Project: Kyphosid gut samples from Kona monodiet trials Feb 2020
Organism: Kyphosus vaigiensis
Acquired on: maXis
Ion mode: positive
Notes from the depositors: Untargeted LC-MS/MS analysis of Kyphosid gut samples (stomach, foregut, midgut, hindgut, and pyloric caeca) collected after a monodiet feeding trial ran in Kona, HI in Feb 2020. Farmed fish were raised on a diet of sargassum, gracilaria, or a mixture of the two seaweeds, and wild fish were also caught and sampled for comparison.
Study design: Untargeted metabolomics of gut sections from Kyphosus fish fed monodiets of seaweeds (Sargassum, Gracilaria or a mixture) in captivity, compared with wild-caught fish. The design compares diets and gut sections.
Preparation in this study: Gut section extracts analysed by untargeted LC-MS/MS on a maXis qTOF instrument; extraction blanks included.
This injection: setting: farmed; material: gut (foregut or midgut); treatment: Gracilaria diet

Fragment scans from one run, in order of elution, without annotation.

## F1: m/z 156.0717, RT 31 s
Mz: [81.0355,82.0431,83.0511,84.0535,93.0363,95.0527,110.0640,121.0313]
int: [291,216,727,52,317,77,999,62]

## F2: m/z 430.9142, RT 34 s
Mz: [90.9678,158.9592,164.9168,226.9491]
int: [751,999,43,481]

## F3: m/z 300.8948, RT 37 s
Mz: [96.9135,98.9102,119.9973,164.0261,164.9164,169.9804,170.9632,177.0218,182.0755,186.9081,204.9213]
int: [110,38,61,162,999,68,82,39,114,106,39]

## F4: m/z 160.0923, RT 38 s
Mz: [88.0667,102.0837,114.0840,115.0860,127.0565,160.0922]
int: [81,24,712,42,22,999]

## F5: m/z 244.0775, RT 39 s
Mz: [95.0157,110.0516,112.0433,113.0411,122.0524,124.0699,136.0629,137.0651,138.0503,138.0717,149.0656,150.0732,151.0594,151.0808,152.0639,153.0603,155.0513,155.0764,163.0832,164.0675,166.0690,168.0625,168.0835,169.0692,170.0755,183.0715,184.0801,186.0958,187.0989,199.0692,199.1016,200.0905,209.0896,210.0724,230.0877,244.0777]
int: [64,49,862,50,66,50,61,452,81,76,54,292,50,121,77,67,55,74,92,51,58,47,47,87,50,87,360,999,75,63,59,68,123,67,299,58]

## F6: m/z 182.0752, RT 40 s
Mz: [80.0397,91.0452,95.0412,107.0421,109.0576,119.0422,121.0441,123.0377,136.0699,137.0415,137.0721,147.0370,165.0499,182.0749]
int: [55,999,388,313,70,712,84,546,580,72,54,106,56,458]

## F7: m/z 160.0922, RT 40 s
Mz: [88.0671,114.0842,115.0866,142.0800,160.0921]
int: [25,753,37,26,999]

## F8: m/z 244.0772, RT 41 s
Mz: [95.0163,110.0526,112.0431,122.0521,124.0306,126.0490,127.0557,136.0668,137.0407,137.0647,138.0483,140.0642,146.0751,149.0408,150.0485,150.0727,151.0574,151.0817,152.0654,154.0434,154.0773,155.0774,163.0805,164.0667,168.0604,169.0693,170.0760,182.0780,183.0728,184.0802,185.0862,186.0954,187.0994,199.0666,209.0849,230.0872]
int: [74,143,915,94,72,132,72,86,136,420,130,76,83,72,90,335,90,105,341,145,70,74,80,201,87,82,71,115,156,297,94,999,73,139,81,383]

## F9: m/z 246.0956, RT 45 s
Mz: [108.0385,110.0524,112.0436,122.0538,124.0695,136.0680,137.0649,138.0492,138.0713,140.0641,146.0748,148.0583,149.0645,150.0512,150.0732,151.0563,151.0793,152.0648,153.0643,154.0465,154.0808,155.0712,163.0816,164.0658,168.0585,168.0846,169.0669,182.0760,184.0818,186.0956,187.1004,200.0883,209.0931,210.0712,230.0862,246.0967]
int: [76,147,674,177,112,84,370,167,87,78,92,128,75,93,257,117,75,528,92,132,196,76,121,113,83,93,112,99,282,999,126,213,80,167,169,198]

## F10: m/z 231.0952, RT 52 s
Mz: [84.0376,88.0309,110.0133,112.0434,113.9557,116.0635,125.0645,126.0497,126.0687,136.0316,140.0647,150.0486,168.0633,169.0256,171.0710,195.0728,196.0565,197.0626]
int: [45,207,97,62,89,806,504,75,55,95,69,93,72,56,202,49,999,46]

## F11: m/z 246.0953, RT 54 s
Mz: [94.0564,98.0511,108.0375,113.0275,122.0529,123.0610,124.0685,125.0528,126.0482,136.0336,136.0701,137.0412,138.0483,139.0568,140.0644,149.0423,150.0499,151.0575,152.0652,154.0445,154.0813,156.0367,164.0654,167.0529,168.0605,169.0681,172.0559,182.0774,186.0721,195.0481,198.0725,200.0516,200.0876,210.0729,231.0707,246.0956]
int: [126,116,148,174,287,112,199,116,174,148,176,327,218,121,156,110,295,270,999,419,243,96,534,160,176,195,117,296,163,87,97,139,440,482,119,446]

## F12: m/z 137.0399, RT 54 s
Mz: [82.0054,82.0313,83.0131,91.0452,92.0149,92.0491,94.0311,107.0420,110.0274,111.0298,119.0285,120.0115,120.0308,137.0399]
int: [25,132,25,263,148,41,249,110,780,45,756,38,37,999]

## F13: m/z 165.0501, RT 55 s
Mz: [77.0287,84.9506,91.0455,94.0328,95.0403,96.0447,101.0021,103.0483,105.0370,119.0415,120.0483,121.0548,123.0366,124.0429,149.0416]
int: [205,61,451,38,999,47,31,100,113,391,69,34,368,97,64]

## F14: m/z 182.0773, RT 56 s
Mz: [77.0287,91.0455,92.0491,95.0406,107.0414,109.0570,118.0578,119.0423,120.0465,123.0374,136.0697,137.0730,147.0383]
int: [42,999,58,378,189,37,64,543,35,385,462,39,55]

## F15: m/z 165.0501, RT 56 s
Mz: [77.0284,91.0454,94.0322,95.0405,96.0448,103.0456,105.0370,119.0419,120.0488,123.0374,147.0397]
int: [202,465,50,999,65,55,98,370,49,389,41]

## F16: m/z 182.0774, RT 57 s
Mz: [77.0286,91.0455,92.0487,95.0405,103.0460,107.0414,109.0566,118.0579,119.0422,120.0465,123.0373,136.0697,137.0731,147.0379]
int: [48,999,59,410,35,168,35,57,503,35,369,451,37,61]

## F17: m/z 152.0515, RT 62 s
Mz: [80.0134,82.0021,82.0304,83.0119,86.9858,92.9989,104.9942,107.0264,109.0414,110.0019,110.0276,125.0061,128.0121,128.0379,134.0384,135.0238,136.0267,152.0522]
int: [55,45,39,30,37,53,36,61,36,39,264,31,37,33,53,999,112,242]

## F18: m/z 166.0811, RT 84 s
Mz: [77.0290,79.0445,84.9503,91.0452,93.0614,103.0462,104.0506,120.0745,121.0774,149.0402]
int: [39,89,104,129,96,762,37,999,52,39]

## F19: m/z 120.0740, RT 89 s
Mz: [77.0287,81.0236,91.0454,95.0402,102.0380,103.0458,104.0488,105.0376,118.0560,120.0741]
int: [340,57,539,190,70,999,151,111,59,183]

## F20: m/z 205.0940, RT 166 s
Mz: [91.0449,115.0468,117.0510,118.0580,119.0612,130.0587,132.0743,142.0595,143.0667,144.0744,145.0780,146.0544,147.0580,159.0863,170.0557,188.0663]
int: [73,210,106,999,91,155,290,224,410,434,47,981,92,147,152,151]

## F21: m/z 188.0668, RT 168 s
Mz: [91.0453,115.0465,116.0523,117.0513,118.0580,119.0616,142.0596,143.0672,144.0742,146.0543,155.0555,170.0551]
int: [202,340,87,140,999,69,239,684,272,318,45,72]

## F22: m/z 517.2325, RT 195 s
Mz: [183.1085,184.1127,211.1047,227.0953,228.1336,229.1166,312.1542,313.1609,340.1499,341.1531,455.2136]
int: [999,86,103,48,34,44,754,102,392,69,87]

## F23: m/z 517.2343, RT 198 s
Mz: [126.0327,183.1088,184.1129,201.1196,211.1062,215.1319,312.1535,313.1607,314.1570,340.1483,341.1564,455.2144]
int: [63,999,78,51,125,48,750,166,68,493,75,100]

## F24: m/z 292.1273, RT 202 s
Mz: [84.0357,103.0473,107.0426,110.0639,120.0739,130.0789,132.0746,134.0524,146.0541,159.0864,166.0814,170.0590,186.0887,188.0654,189.0682,212.9731,214.9744]
int: [113,106,73,126,999,88,58,59,226,220,76,60,125,466,107,87,57]

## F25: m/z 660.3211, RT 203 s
Mz: [115.0416,169.0910,171.1447,172.1474,187.1009,199.1410,200.1457,203.0623,230.0751,231.0600,233.1115,256.1631,284.1231,288.0790,290.0873,327.0951,329.1450,330.1409,345.1037,346.1054,348.1400,359.1565,387.1510,398.1693,405.1617,416.1795,428.2152,444.1740,445.1780,462.1823,463.1870,525.2286,543.2374,561.2526,643.3108,660.3193]
int: [65,71,739,171,60,448,82,77,354,236,411,137,53,148,52,60,106,62,999,215,99,55,100,76,112,171,82,323,73,396,70,60,170,211,50,380]

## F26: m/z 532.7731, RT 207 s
Mz: [86.0874,102.0463,110.0635,156.0719,157.0715,159.0706,166.0537,172.0664,185.1612,186.1641,187.0686,201.0842,207.1198,213.1568,214.1146,235.1155,236.1216,253.1285,254.1303,266.0744,267.0614,284.0866,301.1146,316.1133,330.1319,352.1976,355.1247,372.1926,387.1495,397.1361,413.1322,423.2380,430.1577,466.1617,484.1661,501.1928]
int: [261,63,149,607,52,61,50,92,576,63,103,59,33,135,48,469,56,999,107,42,38,80,158,87,33,55,35,35,50,38,47,52,50,47,35,90]

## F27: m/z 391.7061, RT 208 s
Mz: [86.0869,93.0355,110.0641,111.0666,116.0631,143.1119,156.0728,176.0756,178.1273,185.1610,199.1755,204.0713,221.1017,227.1738,249.0945,250.0808,253.0958,267.1087,271.1016,272.1058,296.1381,306.1177,324.1309,326.1369]
int: [314,41,999,49,42,45,139,61,54,284,47,43,65,63,77,56,53,70,445,96,49,70,96,47]

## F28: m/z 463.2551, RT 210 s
Mz: [86.0874,136.0701,137.0713,187.1036,188.1077,215.1358,243.1332,249.1577]
int: [163,451,46,999,112,55,54,100]

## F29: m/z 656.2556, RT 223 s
Mz: [124.0697,167.0823,171.1082,173.0877,174.0905,201.0869,209.0567,211.1399,253.0793,296.1579,343.1559,411.1762,420.6727,434.6615,443.6763,466.1879,487.1928,521.1550,538.2894,543.7205,544.2115,544.7065,547.6970,565.2096,656.2553]
int: [70,43,43,999,124,42,107,42,110,43,50,51,44,64,79,44,69,46,47,135,71,71,73,42,45]

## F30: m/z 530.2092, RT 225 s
Mz: [84.0348,86.0880,87.0892,115.0792,116.0640,129.0595,131.9877,169.1280,171.0542,187.0871,187.1402,188.1427,197.1260,201.0680,205.0434,213.1193,213.1577,214.1242,215.1371,216.1395,223.1515,225.1210,229.0425,243.1315,257.0406,275.0515,302.0586,308.1610,316.1288,326.1707,344.1790,347.0943,372.1046,387.1504,393.2536,415.1465]
int: [101,274,97,82,286,86,89,342,220,176,768,126,598,212,82,940,106,117,999,152,84,184,133,311,114,185,129,187,229,427,127,157,95,277,112,91]

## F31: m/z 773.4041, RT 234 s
Mz: [86.0877,101.0642,126.0472,131.1149,155.0795,199.1778,200.1785,201.1188,227.1715,229.1173,242.1510,244.0898,301.1147,302.0987,319.1245,320.1300,324.1580,342.2004,343.2062,357.1771,358.1796,427.2902,432.2119,455.2864,470.2596,471.2674,472.2019,487.2434,530.2170,538.2873,547.2330,583.3408,584.3527,698.3815,699.3791,773.4005]
int: [120,69,64,67,51,280,59,247,274,259,132,50,153,231,291,68,56,999,123,193,83,125,141,181,90,58,94,60,72,162,99,171,100,88,51,234]

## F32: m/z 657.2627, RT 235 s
Mz: [173.0881,174.0886,183.0791,209.0566,211.0701,253.0802,270.1068,287.1336,299.1393,301.1542,343.1655,344.1683,345.1747,347.1010,452.2159,455.1677,464.2189,465.2234,466.2321,502.1626,587.2874,588.2908]
int: [999,79,30,126,37,109,43,84,59,57,764,208,68,45,33,31,326,238,85,32,119,50]

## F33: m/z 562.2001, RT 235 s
Mz: [86.0864,102.0469,116.0606,120.0744,136.0685,173.1258,186.1180,197.1293,201.1211,221.1248,227.1209,229.1144,243.1281,251.0469,254.1477,261.0350,262.0381,263.0333,275.0489,289.0304,290.0349,291.0277,312.1564,346.1430,374.1194,402.1157,404.1114,447.1363]
int: [143,51,67,92,78,137,55,64,211,52,64,80,51,74,50,621,68,68,54,999,143,98,81,149,130,349,54,58]

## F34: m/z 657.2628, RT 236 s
Mz: [120.0741,124.0686,166.0866,167.0789,173.0876,174.0904,191.0441,209.0559,221.1267,253.0804,270.1059,271.1124,287.1329,297.1247,299.1384,301.1552,343.1656,344.1677,345.1725,347.1003,427.1636,450.2061,464.2176,465.2226,466.2285,467.2036,467.2328,587.2853,588.2924]
int: [66,48,31,51,999,113,32,153,42,124,47,32,87,33,81,59,919,226,66,43,50,45,375,320,106,35,36,214,79]

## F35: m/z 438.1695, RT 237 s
Mz: [86.0866,120.0732,124.0700,134.0535,136.0700,148.0378,148.0693,152.0655,166.0811,186.0859,199.0938,203.1151,212.1052,226.1212,227.1150,228.1202,229.1311,230.1344,244.1294,254.1155,255.1116,257.1300,269.1283,271.1437,272.1147,272.1452,286.1327,287.1392,288.1384,289.1548,290.1556,299.1383,315.1316,317.1496,343.1646,344.1692]
int: [70,109,98,70,160,41,86,236,200,48,42,51,44,130,90,45,999,144,51,55,66,95,68,504,127,109,51,159,55,940,228,62,80,81,297,40]

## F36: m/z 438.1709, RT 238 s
Mz: [86.0872,108.0728,110.0622,116.0631,120.0730,126.0161,136.0680,148.0345,152.0661,166.0807,184.1043,192.0299,199.0975,201.1227,217.1044,227.1143,229.1313,230.1333,233.1676,241.0926,254.1064,255.1130,257.1261,269.1255,271.1413,272.1140,273.1187,274.1285,287.1380,289.1522,290.1596,297.1207,301.1174,315.1333,317.1520,343.1646]
int: [64,80,98,68,86,102,116,71,111,217,58,129,103,58,93,207,999,192,50,88,51,80,153,124,308,190,82,62,197,822,181,58,102,175,58,118]

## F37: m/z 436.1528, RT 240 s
Mz: [86.0869,148.0671,181.0584,192.0293,195.0547,212.0930,213.0987,214.1066,220.0068,224.1029,227.1147,228.1202,229.1279,241.0371,241.0645,241.1315,254.1014,255.1108,256.1187,268.1182,269.1258,270.1307,271.1072,272.1141,273.1188,274.1169,286.1310,287.1383,288.1423,289.1505,297.1255,300.1107,315.1327,316.1344,344.1656]
int: [85,38,40,42,50,106,45,68,41,53,551,273,65,38,53,130,129,282,60,60,521,122,78,666,108,53,260,999,203,92,48,62,401,56,45]

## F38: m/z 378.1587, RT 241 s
Mz: [86.0867,120.0754,123.0739,126.0140,135.0747,136.0773,137.0904,147.1136,149.0906,150.0921,155.0803,157.0964,163.0697,163.1049,165.1232,171.1111,173.0896,173.1271,175.1075,177.0845,181.0855,189.1242,191.1028,193.1181,194.1207,195.0996,199.1084,207.1333,217.1172,233.1637,288.0876,302.1031,342.1393]
int: [43,184,83,102,999,62,170,55,215,41,41,94,216,62,37,120,35,34,99,63,73,230,39,559,37,43,47,54,46,52,132,98,64]

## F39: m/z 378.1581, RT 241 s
Mz: [86.0872,110.0656,116.0624,120.0750,121.0950,123.0722,126.0146,133.0954,135.0743,136.0751,137.0883,147.0751,149.0912,154.0280,157.0949,163.0706,171.1107,175.1074,177.0885,188.0669,189.1222,190.0106,193.1174,195.0953,211.1280,217.1187,235.1294,263.1382,288.0890,378.1559]
int: [68,46,45,103,53,37,103,43,999,71,71,44,236,48,52,206,109,91,49,51,219,54,534,41,48,74,56,47,147,38]

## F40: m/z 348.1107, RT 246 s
Mz: [107.0794,109.0932,126.0152,135.0747,136.0781,137.0890,163.0707,164.0719,181.0814,182.0860,246.0761,288.0873,289.0872,290.0831]
int: [45,33,148,999,87,282,487,61,600,48,43,409,49,40]
